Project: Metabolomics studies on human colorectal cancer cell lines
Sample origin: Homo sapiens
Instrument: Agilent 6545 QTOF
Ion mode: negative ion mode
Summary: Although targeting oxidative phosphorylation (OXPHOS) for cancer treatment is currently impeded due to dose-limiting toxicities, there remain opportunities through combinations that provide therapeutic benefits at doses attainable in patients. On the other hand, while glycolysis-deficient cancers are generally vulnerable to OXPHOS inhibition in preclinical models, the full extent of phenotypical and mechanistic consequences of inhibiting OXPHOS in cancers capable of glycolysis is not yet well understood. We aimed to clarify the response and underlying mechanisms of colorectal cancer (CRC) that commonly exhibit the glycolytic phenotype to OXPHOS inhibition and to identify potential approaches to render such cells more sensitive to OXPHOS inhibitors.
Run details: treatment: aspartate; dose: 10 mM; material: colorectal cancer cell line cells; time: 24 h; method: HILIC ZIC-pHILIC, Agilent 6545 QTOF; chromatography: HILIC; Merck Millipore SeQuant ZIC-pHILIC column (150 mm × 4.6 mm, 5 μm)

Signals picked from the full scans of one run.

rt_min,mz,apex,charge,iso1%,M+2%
8.64,188.038,4.5e3,-,-,-
8.65,416.111,4.1e3,-,-,-
8.65,471.966,2.9e3,-,-,-
8.66,187.061,1.1e4,-,-,-
8.66,247.454,3.3e3,-,-,-
8.68,581.958,2.6e3,-,-,-
8.68,344.041,2.2e3,-,-,-
8.69,226.089,2.2e3,-,-,-
8.72,494.994,3.3e3,-,-,-
8.73,267.159,2.9e3,-,-,-
8.73,312.171,2.7e3,-,-,-
8.74,200.003,3.7e3,-,-,-
8.74,281.003,3.5e3,-,-,-
8.75,373.103,2.3e3,-,-,-
8.77,187.078,5.8e3,-,-,-
8.78,154.947,2.4e3,-,-,-
8.80,188.054,2.2e3,-,-,-
8.80,113.024,2.2e3,-,-,-
8.81,560.899,7.2e3,-,-,-
8.82,544.992,2.9e3,-,-,-
8.82,141.924,2.7e3,-,-,-
8.84,189.036,2.3e3,-,-,-
8.86,494.995,3.1e3,-,-,-
8.89,436.110,3.6e3,-,-,-
8.89,389.080,3.1e3,-,-,-
8.91,603.988,2.9e3,-,-,-
8.91,245.918,2.5e3,-,-,-
8.91,283.283,2.4e3,-,-,-
8.92,120.053,5.6e3,-,-,-
8.92,594.990,2.2e3,-,-,-
8.93,434.123,2.6e3,-,-,-
8.95,544.992,2.7e3,-,-,-
8.98,132.012,2.5e3,-,-,-
8.98,266.088,2.3e3,-,-,-
8.99,172.974,2.9e3,-,-,-
9.01,599.155,2.9e3,-,-,-
9.04,331.001,2.5e3,-,-,-
9.05,134.062,1.0e4,-,-,-
9.05,418.099,4.3e3,-,-,-
9.07,352.097,8.9e3,-,-,-
9.07,373.104,2.2e3,-,-,-
9.08,189.034,2.8e3,-,-,-
9.13,253.020,2.5e3,-,-,-
9.15,560.899,7.5e3,-,-,-
9.15,110.976,5.8e3,-,-,-
9.15,329.112,2.3e3,-,-,-
9.17,485.199,3.2e3,-,-,-
9.19,326.187,2.6e3,-,-,-
9.19,262.088,2.4e3,-,-,-
9.21,416.111,4.5e3,-,-,-
9.21,198.971,2.3e3,-,-,-
9.22,439.242,2.3e3,-,-,-
9.22,297.172,2.2e3,-,-,-
9.24,353.101,2.4e3,-,-,-
9.25,265.148,3.0e3,-,-,-
9.25,331.001,2.9e3,-,-,-
9.26,394.998,4.8e3,-,-,-
9.26,138.019,2.6e3,-,-,-
9.26,253.018,2.3e3,-,-,-
9.27,530.279,5.5e3,-,-,-
9.27,295.002,2.4e3,-,-,-
9.27,346.014,2.2e3,-,-,-
9.28,571.186,6.6e3,-,-,-
9.28,544.295,5.4e3,1,40,-
9.28,391.093,2.6e3,-,-,-
9.28,147.085,2.4e3,-,-,-
9.29,323.079,7.6e3,-,-,-
9.29,104.011,5.2e3,-,-,-
9.29,233.039,3.4e3,-,-,-
9.29,189.037,2.5e3,-,-,-
9.30,88.052,9.4e3,-,-,-
9.30,282.102,6.0e3,-,-,-
9.30,456.235,5.1e3,-,-,-
9.30,303.080,2.5e3,-,-,-
9.31,240.085,9.2e3,-,-,-
9.31,244.118,4.2e3,-,-,-
9.31,256.059,2.8e3,-,-,-
9.31,572.189,2.5e3,-,-,-
9.33,243.103,2.9e3,-,-,-
9.33,324.079,2.8e3,-,-,-
9.33,226.107,2.7e3,-,-,-
9.33,488.962,2.1e3,-,-,-
9.35,549.174,5.4e3,1,33,-
9.35,446.203,4.0e3,-,-,-
9.35,558.309,3.1e3,-,-,-
9.36,459.196,6.2e3,1,25,-
9.36,321.102,6.2e3,-,-,-
9.36,226.089,4.8e3,-,-,-
9.36,418.100,4.4e3,-,-,-
9.36,459.220,3.3e3,-,-,-
9.36,439.242,2.9e3,-,-,-
9.36,548.176,2.8e3,-,-,-
9.36,544.320,2.7e3,-,-,-
9.36,344.056,2.7e3,-,-,-
9.36,581.959,2.3e3,-,-,-
9.37,392.068,9.0e3,-,-,-
9.37,323.100,5.2e3,-,-,-
9.37,444.203,5.2e3,-,-,-
9.37,544.992,2.8e3,-,-,-
9.37,278.040,2.2e3,-,-,-
9.38,103.999,1.1e4,-,-,-
9.38,444.226,2.6e3,-,-,-
9.38,283.284,2.2e3,-,-,-
9.39,439.219,4.9e3,-,-,-
9.39,401.056,3.3e3,-,-,-
9.40,99.045,2.4e3,-,-,-
9.40,309.112,2.2e3,-,-,-
9.40,456.260,2.2e3,-,-,-
9.42,392.091,5.1e3,-,-,-
9.42,262.067,5.1e3,-,-,-
9.42,240.103,5.0e3,-,-,-
9.42,399.057,3.9e3,-,-,-
9.42,422.036,2.6e3,-,-,-
9.43,352.098,9.6e3,1,24,-
9.43,244.099,7.7e3,-,-,-
9.43,233.020,6.1e3,-,-,-
9.43,144.030,2.2e3,-,-,-
9.45,79.958,2.4e3,-,-,-
9.46,84.021,2.7e3,-,-,-
9.47,247.458,3.0e3,-,-,-
9.47,108.020,2.4e3,-,-,-
9.51,494.993,3.0e3,-,-,-
9.51,393.069,2.2e3,-,-,-
9.51,60.019,2.1e3,-,-,-
9.52,444.997,4.1e3,-,-,-
9.53,352.097,8.9e3,-,-,-
9.56,120.053,5.5e3,-,-,-
9.60,304.065,3.4e3,-,-,-
9.63,164.019,7.9e3,-,-,-
9.64,331.001,2.8e3,-,-,-
9.64,139.999,2.5e3,-,-,-
9.65,302.064,7.6e3,-,-,-
9.65,302.085,4.3e3,-,-,-
9.65,255.252,2.4e3,-,-,-
9.65,138.000,2.1e3,-,-,-
9.67,198.971,2.5e3,-,-,-
9.67,389.077,2.5e3,-,-,-
9.67,250.976,2.3e3,-,-,-
9.69,84.963,1.1e4,-,-,-
9.70,418.099,4.0e3,-,-,-
9.71,406.038,2.6e3,-,-,-
9.72,189.037,2.2e3,-,-,-
9.73,1003.954,2.5e3,-,-,-
9.77,402.199,2.2e3,-,-,-
9.78,293.196,2.2e3,-,-,-
9.80,560.899,7.9e3,-,-,-
9.81,435.105,1.1e4,-,-,-
9.84,130.051,8.1e3,-,-,-
9.84,347.105,2.5e3,-,-,-
9.86,603.988,2.9e3,-,-,-
9.87,418.099,3.8e3,-,-,-
9.87,494.994,2.8e3,-,-,-
9.90,130.064,4.2e3,-,-,-
9.91,220.936,2.7e3,-,-,-
9.95,120.053,5.2e3,-,-,-
9.97,247.456,3.1e3,-,-,-
9.98,544.993,3.0e3,-,-,-
9.98,189.031,2.4e3,-,-,-
9.99,144.063,2.2e3,-,-,-
9.99,372.099,2.2e3,-,-,-
10.00,166.033,7.0e3,-,-,-
10.00,325.205,4.4e3,-,-,-
10.00,190.089,2.6e3,-,-,-
10.01,98.956,2.4e3,-,-,-
10.02,331.001,2.7e3,-,-,-
10.02,380.903,2.2e3,-,-,-
10.04,187.108,2.9e3,-,-,-
10.05,298.913,2.9e3,-,-,-
10.06,190.072,4.6e3,-,-,-
10.06,562.899,4.0e3,-,-,-
10.08,120.053,4.9e3,-,-,-
10.08,166.070,3.0e3,-,-,-
10.09,352.098,8.2e3,-,-,-
10.09,60.993,4.6e3,-,-,-
10.09,603.987,3.1e3,-,-,-
10.09,250.976,2.3e3,-,-,-
10.10,135.045,2.2e3,-,-,-
10.11,227.092,3.6e3,-,-,-
10.14,444.996,3.6e3,-,-,-
10.15,258.941,3.4e3,-,-,-
10.15,381.001,2.2e3,-,-,-
10.16,138.000,2.3e3,-,-,-
10.17,73.030,2.6e3,-,-,-
10.20,434.123,2.3e3,-,-,-
10.23,172.061,3.2e3,-,-,-
10.24,280.903,3.0e3,-,-,-
10.25,250.975,2.4e3,-,-,-
10.28,494.992,2.7e3,-,-,-
10.28,339.221,2.3e3,-,-,-
10.34,189.034,3.2e3,-,-,-
10.34,603.988,3.2e3,-,-,-
10.34,196.029,2.2e3,-,-,-
10.35,352.098,7.9e3,-,-,-
10.35,247.452,2.9e3,-,-,-
10.35,293.196,2.2e3,-,-,-
10.36,61.003,2.3e3,-,-,-
10.37,416.111,4.0e3,-,-,-
10.38,147.066,3.0e3,-,-,-
10.40,435.106,1.1e4,-,-,-
10.40,345.177,2.4e3,-,-,-
